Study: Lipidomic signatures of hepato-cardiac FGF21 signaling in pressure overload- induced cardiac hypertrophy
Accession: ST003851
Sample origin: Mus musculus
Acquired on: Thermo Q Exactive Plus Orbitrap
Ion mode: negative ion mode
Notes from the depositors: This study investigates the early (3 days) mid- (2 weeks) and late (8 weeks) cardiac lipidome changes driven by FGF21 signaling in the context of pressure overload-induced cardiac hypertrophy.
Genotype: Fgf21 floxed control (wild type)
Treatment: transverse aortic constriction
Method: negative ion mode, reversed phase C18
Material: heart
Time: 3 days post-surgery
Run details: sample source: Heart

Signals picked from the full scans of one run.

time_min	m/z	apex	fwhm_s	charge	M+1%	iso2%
5.27	301.012	8.4e4	42	-	-	-
5.27	515.015	8.0e4	87	-	-	-
5.27	449.007	6.9e4	39	-	-	-
5.27	224.998	6.9e4	38	-	-	-
5.27	263.015	6.6e4	44	-	-	-
5.27	467.014	6.6e4	39	-	-	-
5.27	631.041	6.3e4	34	-	-	-
5.28	1022.492	2.6e5	17	-	-	-
5.28	401.006	9.7e4	46	-	-	-
5.28	551.033	9.4e4	31	-	-	-
5.28	276.992	8.4e4	31	-	-	-
5.28	743.035	7.6e4	8	-	-	-
5.28	425.026	6.9e4	23	-	-	-
5.28	511.021	6.9e4	11	-	-	-
5.28	525.037	6.6e4	14	-	-	-
5.28	481.030	6.6e4	44	-	-	-
5.29	437.023	1.2e5	96	-	-	-
5.29	943.552	1.2e5	13	-	-	-
5.29	815.527	1.1e5	5	-	-	-
5.29	158.892	9.5e4	16	-	-	-
5.29	677.043	7.3e4	12	-	-	-
5.29	842.535	7.1e4	4	-	-	-
5.29	228.992	6.7e4	8	-	-	-
5.29	457.032	6.4e4	15	-	-	-
5.31	200.997	1.7e5	44	-	-	-
5.31	891.551	1.3e5	11	-	-	-
5.31	736.494	1.1e5	5	-	-	-
5.31	453.018	8.8e4	83	-	-	-
5.31	539.035	8.4e4	55	-	-	-
5.31	816.544	7.4e4	4	-	-	-
5.32	828.519	2.8e5	7	1	65	-
5.32	383.015	1.3e5	23	-	-	-
5.32	367.021	1.1e5	22	-	-	-
5.32	433.048	9.1e4	72	-	-	-
5.32	281.005	9.0e4	15	-	-	-
5.32	543.047	8.8e4	66	-	-	-
5.32	303.008	8.7e4	96	-	-	-
5.32	567.028	7.9e4	13	-	-	-
5.32	495.009	7.3e4	19	-	-	-
5.32	557.062	7.2e4	8	-	-	-
5.32	190.887	7.0e4	33	-	-	-
5.32	316.987	6.7e4	6	-	-	-
5.33	284.997	1.1e5	54	-	-	-
5.33	529.031	9.9e4	64	-	-	-
5.33	161.893	9.0e4	17	-	-	-
5.33	541.031	7.9e4	61	-	-	-
5.33	297.017	7.4e4	25	-	-	-
5.33	928.512	7.1e4	9	-	-	-
5.33	173.002	7.1e4	52	-	-	-
5.33	351.045	6.5e4	34	-	-	-
5.34	763.513	2.0e5	6	-	-	-
5.34	487.021	1.1e5	49	-	-	-
5.34	230.988	1.0e5	8	-	-	-
5.34	990.544	9.0e4	10	-	-	-
5.34	625.050	8.8e4	34	-	-	-
5.34	575.053	8.5e4	19	-	-	-
5.34	531.010	7.9e4	6	-	-	-
5.34	563.034	7.0e4	89	-	-	-
5.34	589.032	6.8e4	23	-	-	-
5.34	581.024	6.7e4	13	-	-	-
5.35	162.892	2.5e5	15	-	-	-
5.35	160.891	1.9e5	7	-	-	-
5.35	790.503	1.7e5	8	1	57	-
5.35	152.996	1.6e5	21	-	-	-
5.35	198.941	1.6e5	7	-	-	-
5.35	201.940	1.2e5	17	-	-	-
5.35	415.021	1.1e5	58	-	-	-
5.35	463.023	1.0e5	83	-	-	-
5.35	633.037	1.0e5	4	-	-	-
5.35	503.016	9.2e4	26	-	-	-
5.35	206.942	8.6e4	7	-	-	-
5.35	479.034	8.6e4	26	-	-	-
5.35	427.021	8.5e4	30	-	-	-
5.35	190.993	8.1e4	59	-	-	-
5.35	525.019	8.1e4	5	-	-	-
5.35	747.047	7.8e4	4	-	-	-
5.35	283.021	7.0e4	15	-	-	-
5.35	729.056	6.7e4	15	-	-	-
5.35	231.087	6.7e4	4	-	-	-
5.35	653.045	6.6e4	14	-	-	-
5.36	864.532	2.1e5	12	1	52	-
5.36	852.576	1.3e5	7	1	62	-
5.36	214.993	1.1e5	38	-	-	-
5.36	519.027	1.0e5	16	-	-	-
5.36	164.894	9.0e4	16	-	-	-
5.36	873.713	7.8e4	5	-	-	-
5.36	625.031	7.4e4	28	-	-	-
5.36	693.038	7.2e4	35	-	-	-
5.36	671.035	6.7e4	24	-	-	-
5.36	755.054	6.5e4	7	-	-	-
5.37	908.423	1.0e5	9	-	-	-
5.37	623.034	8.5e4	35	-	-	-
5.37	411.027	7.7e4	10	-	-	-
5.37	673.051	7.2e4	34	-	-	-
5.37	199.001	6.5e4	69	-	-	-
5.38	942.549	2.0e5	15	-	-	-
5.38	212.997	1.2e5	6	-	-	-
5.38	763.501	1.1e5	8	-	-	-
5.38	293.006	8.8e4	7	-	-	-
5.38	477.018	8.2e4	47	-	-	-
5.38	379.021	7.7e4	5	-	-	-
5.38	665.044	7.2e4	22	-	-	-
5.38	347.014	7.1e4	61	-	-	-
5.38	417.037	6.4e4	7	-	-	-
5.39	860.419	1.0e5	9	1	61	-
5.39	253.010	8.1e4	81	-	-	-
5.39	491.034	7.4e4	28	-	-	-
5.39	661.032	7.4e4	98	-	-	-
5.39	216.013	6.8e4	21	-	-	-
5.39	287.033	6.6e4	46	-	-	-
5.40	909.422	1.7e5	10	1	70	-
5.40	387.027	1.5e5	18	-	-	-
5.40	245.004	9.3e4	9	-	-	-
5.40	459.028	7.2e4	48	-	-	-
5.40	621.038	7.1e4	56	-	-	-
5.40	495.046	6.9e4	7	-	-	-
5.40	327.008	6.7e4	35	-	-	-
5.40	379.041	6.4e4	5	-	-	-
5.40	213.014	6.3e4	11	-	-	-
5.41	1025.494	1.3e5	15	-	-	-
5.41	821.536	1.2e5	7	-	-	-
5.41	301.012	8.3e4	11	-	-	-
5.41	220.984	8.1e4	108	-	-	-
5.41	221.004	7.9e4	61	-	-	-
5.41	243.008	7.2e4	14	-	-	-
5.41	286.996	7.2e4	54	-	-	-
5.41	365.004	7.0e4	4	-	-	-
5.41	515.052	6.8e4	72	-	-	-
5.41	348.993	6.4e4	21	-	-	-
5.41	545.043	6.3e4	34	-	-	-
5.42	797.535	1.7e5	5	-	-	-
5.42	337.030	1.5e5	11	-	-	-
5.42	419.033	1.2e5	52	-	-	-
5.42	197.002	1.2e5	38	-	-	-
5.42	819.519	1.1e5	9	-	-	-
5.42	223.019	9.4e4	58	-	-	-
5.42	627.029	9.0e4	10	-	-	-
5.42	205.009	8.8e4	52	-	-	-
5.42	230.988	8.7e4	8	-	-	-
5.42	611.034	7.9e4	91	-	-	-
5.42	597.055	7.5e4	78	-	-	-
5.42	319.039	7.5e4	37	-	-	-
5.42	493.050	6.9e4	26	-	-	-
5.42	605.026	6.4e4	19	-	-	-
5.43	173.925	2.0e5	17	-	-	-
5.43	212.997	1.3e5	2	-	-	-
5.43	187.977	1.3e5	25	-	-	-
5.43	164.996	1.0e5	23	-	-	-
5.43	720.491	9.6e4	12	-	-	-
5.43	335.014	9.2e4	61	-	-	-
5.43	367.004	8.9e4	15	-	-	-
5.43	315.028	8.6e4	21	-	-	-
5.43	195.007	8.5e4	38	-	-	-
5.43	527.015	8.0e4	29	-	-	-
5.43	413.006	7.7e4	108	-	-	-
5.43	231.005	7.5e4	36	-	-	-
5.43	619.021	7.5e4	32	-	-	-
5.43	359.015	7.4e4	25	-	-	-
5.43	559.022	7.3e4	49	-	-	-
5.43	533.006	6.7e4	8	-	-	-
5.43	715.041	6.7e4	28	-	-	-
5.43	613.050	6.4e4	9	-	-	-
5.43	397.011	6.4e4	53	-	-	-
5.44	776.537	1.9e5	10	1	30	-
5.44	209.004	1.5e5	62	-	-	-
5.44	433.012	1.2e5	57	-	-	-
5.44	235.000	1.1e5	26	-	-	-
5.44	300.992	1.1e5	24	-	-	-
5.44	192.988	1.0e5	63	-	-	-
5.44	399.010	9.2e4	39	-	-	-
5.44	533.042	8.2e4	78	-	-	-
5.44	385.011	7.9e4	64	-	-	-
5.44	549.017	7.6e4	9	-	-	-
5.44	409.031	7.0e4	47	-	-	-
5.44	639.029	6.7e4	8	-	-	-
5.45	909.551	1.8e5	9	1	58	-
5.45	247.000	1.3e5	112	-	-	-
5.45	369.000	1.1e5	21	-	-	-
5.47	806.535	1.6e5	10	1	74	-
5.47	369.036	1.1e5	31	-	-	-
5.47	417.017	1.1e5	32	-	-	-
5.47	245.004	9.7e4	6	-	-	-
5.47	501.036	9.7e4	45	-	-	-
5.47	212.997	9.6e4	5	-	-	-
5.47	230.988	9.4e4	9	-	-	-
5.47	577.032	7.4e4	75	-	-	-
5.48	353.025	1.1e5	33	-	-	-
5.48	319.003	1.1e5	12	-	-	-
5.48	401.042	8.0e4	84	-	-	-
5.48	435.027	7.9e4	96	-	-	-
5.48	571.041	7.3e4	16	-	-	-
5.49	340.860	1.8e5	12	-	-	-
5.49	343.853	1.4e5	12	-	-	-
5.49	267.006	9.6e4	100	-	-	-
5.49	565.049	8.4e4	82	-	-	-
5.49	255.006	7.0e4	98	-	-	-
5.49	651.028	6.3e4	23	-	-	-
5.50	305.003	7.1e4	43	-	-	-
5.50	297.017	6.6e4	9	-	-	-
5.51	341.858	2.5e5	13	-	-	-
5.51	358.996	8.2e4	61	-	-	-
5.51	314.861	6.9e4	13	-	-	-
5.52	719.488	2.1e5	14	-	-	-
5.52	345.018	6.8e4	26	-	-	-
5.52	347.034	6.8e4	14	-	-	-
5.52	535.022	6.7e4	54	-	-	-
5.53	818.514	9.6e4	6	-	-	-
5.53	451.003	7.6e4	54	-	-	-
5.53	332.827	7.0e4	9	-	-	-
5.54	323.014	1.5e5	23	-	-	-
5.54	563.016	7.0e4	28	-	-	-
5.54	313.863	6.3e4	9	-	-	-
5.55	258.901	2.8e5	14	-	-	-
5.55	339.009	1.2e5	20	-	-	-
5.55	265.011	1.1e5	104	-	-	-
5.55	864.577	9.0e4	8	-	-	-
5.55	471.009	7.2e4	78	-	-	-
5.55	816.520	7.1e4	12	1	57	-
5.55	962.459	6.5e4	4	-	-	-
5.57	201.858	1.8e5	14	-	-	-
5.57	788.524	1.4e5	7	1	54	-
5.57	765.577	1.4e5	9	1	58	-
5.57	198.863	1.1e5	7	-	-	-
5.57	212.997	1.1e5	5	-	-	-
5.57	879.597	9.3e4	8	-	-	-
5.57	154.991	8.6e4	100	-	-	-
5.57	523.040	6.8e4	45	-	-	-
5.58	985.476	1.5e5	7	1	57	-
5.58	215.845	1.2e5	9	-	-	-
5.58	287.904	9.0e4	10	-	-	-
5.58	199.850	7.1e4	10	-	-	-
5.59	895.535	1.4e5	8	-	-	-
5.60	878.593	1.2e5	8	-	-	-
5.60	259.901	6.7e4	11	-	-	-
5.60	591.048	6.3e4	18	-	-	-
5.61	273.017	1.4e5	58	-	-	-
5.61	808.515	1.0e5	13	-	-	-
5.61	921.442	9.5e4	11	-	-	-
5.61	950.592	7.2e4	8	-	-	-
5.61	950.523	7.0e4	5	-	-	-
5.61	984.477	7.0e4	6	-	-	-
5.62	832.551	2.6e5	9	1	52	-
5.62	447.028	1.1e5	57	-	-	-
5.62	834.529	9.0e4	23	-	-	-
5.62	244.985	7.4e4	57	-	-	-
5.63	924.578	1.1e5	9	1	62	-
5.63	397.012	7.3e4	6	-	-	-
5.63	285.017	7.3e4	55	-	-	-
5.64	220.887	1.5e5	4	-	-	-
5.65	245.004	9.0e4	13	-	-	-
5.65	193.086	6.8e4	71	-	-	-
5.66	212.997	1.2e5	11	-	-	-
5.66	279.006	7.5e4	42	-	-	-
5.66	1272.751	6.6e4	7	-	-	-
5.68	764.524	2.1e5	8	1	52	-
5.68	854.495	2.0e5	11	-	-	-
5.68	321.018	1.0e5	38	-	-	-
5.68	331.003	8.3e4	55	-	-	-
5.68	449.024	8.3e4	63	-	-	-
5.68	629.025	7.3e4	44	-	-	-
5.68	589.032	7.0e4	34	-	-	-
5.68	653.045	6.4e4	16	-	-	-
5.69	808.551	2.5e5	12	1	48	-
5.69	373.011	1.4e5	95	-	-	-
5.69	583.040	1.0e5	89	-	-	-
5.69	431.016	8.5e4	33	-	-	-
5.69	675.047	7.5e4	90	-	-	-
5.69	555.029	6.9e4	9	-	-	-
5.69	663.048	6.6e4	12	-	-	-
5.69	938.444	6.5e4	6	-	-	-
5.69	473.025	6.5e4	7	-	-	-
5.70	920.440	1.3e5	12	-	-	-
5.70	791.507	1.1e5	12	-	-	-
5.70	230.988	1.1e5	7	-	-	-
5.70	445.032	9.7e4	28	-	-	-
5.70	315.008	9.4e4	34	-	-	-
5.70	295.001	8.9e4	90	-	-	-
5.70	796.522	8.6e4	9	-	-	-
5.70	503.016	7.9e4	35	-	-	-
5.70	595.023	7.7e4	30	-	-	-
5.70	601.031	7.5e4	87	-	-	-
5.70	929.399	6.5e4	3	-	-	-
5.70	575.035	6.5e4	5	-	-	-
5.71	855.500	1.3e5	9	-	-	-
5.71	481.013	9.3e4	12	-	-	-
5.71	331.023	8.8e4	9	-	-	-
5.71	541.051	7.8e4	22	-	-	-
5.71	537.018	7.6e4	88	-	-	-
5.71	531.010	6.9e4	16	-	-	-
5.71	683.034	6.9e4	6	-	-	-
5.71	771.066	6.8e4	6	-	-	-
5.71	334.997	6.6e4	13	-	-	-
5.71	425.026	6.5e4	9	-	-	-
5.71	527.052	6.4e4	8	-	-	-
5.72	884.440	1.4e5	6	1	66	-
5.72	349.013	8.7e4	37	-	-	-
5.72	545.026	8.4e4	100	-	-	-
5.72	581.024	7.5e4	41	-	-	-
5.72	605.026	7.1e4	6	-	-	-
5.72	169.007	6.5e4	47	-	-	-
5.72	741.039	6.4e4	5	-	-	-
5.72	317.006	6.4e4	46	-	-	-
5.72	597.039	6.3e4	7	-	-	-
5.73	934.440	3.1e5	11	-	-	-
5.73	795.518	2.0e5	8	-	-	-
5.73	790.503	1.9e5	17	-	-	-
5.73	946.455	9.8e4	6	1	66	-
5.73	513.019	8.6e4	14	-	-	-
5.73	597.019	7.2e4	86	-	-	-
5.73	493.031	6.6e4	17	-	-	-
5.73	260.999	6.6e4	36	-	-	-
5.73	385.031	6.5e4	26	-	-	-
5.74	495.029	1.0e5	13	-	-	-
5.74	413.026	8.4e4	27	-	-	-
5.74	399.027	7.6e4	4	-	-	-
5.74	363.030	7.1e4	11	-	-	-
5.74	267.010	7.1e4	5	-	-	-
5.74	631.041	6.8e4	44	-	-	-
5.74	603.048	6.5e4	56	-	-	-
5.75	937.443	2.0e5	11	-	-	-
5.75	465.018	1.1e5	93	-	-	-
5.75	827.555	1.1e5	5	-	-	-
5.75	421.012	9.0e4	76	-	-	-
5.75	182.986	8.7e4	52	-	-	-
5.75	248.999	8.4e4	85	-	-	-
5.75	647.053	8.2e4	76	-	-	-
5.75	525.019	8.0e4	40	-	-	-
5.75	619.021	7.1e4	19	-	-	-
5.75	641.045	6.8e4	87	-	-	-
5.75	603.028	6.7e4	32	-	-	-
5.75	285.000	6.6e4	11	-	-	-
5.75	651.048	6.5e4	12	-	-	-
5.76	451.039	1.2e5	59	-	-	-
5.76	381.020	8.5e4	33	-	-	-
5.76	264.991	8.3e4	57	-	-	-
5.76	559.021	8.1e4	37	-	-	-
5.76	180.991	7.8e4	89	-	-	-
5.76	278.990	7.0e4	12	-	-	-
5.76	1083.368	6.8e4	10	1	106	-
5.76	619.042	6.7e4	7	-	-	-
5.76	565.012	6.6e4	31	-	-	-
5.76	365.005	6.6e4	24	-	-	-
5.76	173.002	6.5e4	30	-	-	-
5.77	347.014	9.4e4	25	-	-	-
5.77	925.409	8.8e4	11	-	-	-
5.77	964.538	8.7e4	8	-	-	-
5.77	301.012	8.3e4	47	-	-	-
5.77	230.988	7.7e4	7	-	-	-
5.77	998.491	7.5e4	12	-	-	-
5.78	999.491	1.1e5	16	1	73	-
5.78	343.003	7.7e4	6	-	-	-
5.78	345.018	7.3e4	19	-	-	-
5.78	531.027	7.1e4	78	-	-	-
5.78	219.004	6.8e4	93	-	-	-
5.80	744.498	1.2e5	8	-	-	-
5.80	593.044	8.4e4	57	-	-	-
5.80	553.032	7.1e4	6	-	-	-
5.81	305.023	1.1e5	8	-	-	-
5.81	511.040	9.6e4	19	-	-	-
5.81	567.028	8.4e4	22	-	-	-
5.81	289.012	8.3e4	74	-	-	-
5.81	489.018	6.4e4	15	-	-	-
5.82	291.007	1.7e5	40	-	-	-
5.82	341.004	1.4e5	36	-	-	-
5.82	293.176	1.0e5	64	-	-	-
5.82	445.012	8.9e4	50	-	-	-
5.82	363.009	8.2e4	100	-	-	-
5.82	358.996	8.1e4	34	-	-	-
5.82	507.028	7.5e4	85	-	-	-
5.83	686.477	9.5e4	9	1	49	-
5.84	355.020	1.7e5	100	-	-	-
5.84	245.004	1.0e5	15	-	-	-
5.84	236.995	7.4e4	99	-	-	-
5.84	949.475	6.9e4	10	-	-	-
5.85	423.008	1.0e5	58	-	-	-
5.85	230.987	8.3e4	8	-	-	-
5.85	1025.507	6.7e4	7	-	-	-
5.86	212.997	1.0e5	5	-	-	-
5.86	784.514	8.0e4	18	1	64	-
5.88	778.570	2.5e5	7	1	42	-
5.88	892.548	2.2e5	5	1	56	-
5.88	643.041	7.8e4	81	-	-	-
5.88	665.044	7.5e4	37	-	-	-
5.88	277.011	7.4e4	43	-	-	-
5.88	627.046	6.7e4	9	-	-	-
5.88	555.009	6.6e4	5	-	-	-
5.89	229.009	1.1e5	78	-	-	-
5.89	259.901	1.0e5	7	-	-	-
5.89	202.856	8.9e4	7	-	-	-
5.89	848.427	8.5e4	5	-	-	-
5.89	573.037	7.7e4	56	-	-	-
5.90	198.863	1.8e5	6	-	-	-
5.90	218.988	1.7e5	36	-	-	-
5.90	431.033	7.0e4	28	-	-	-
5.90	782.536	6.8e4	7	-	-	-
5.91	222.999	1.6e5	33	-	-	-
5.91	308.998	1.2e5	24	-	-	-
5.91	221.004	7.5e4	32	-	-	-
5.91	467.034	6.8e4	44	-	-	-
5.91	297.017	6.6e4	4	-	-	-
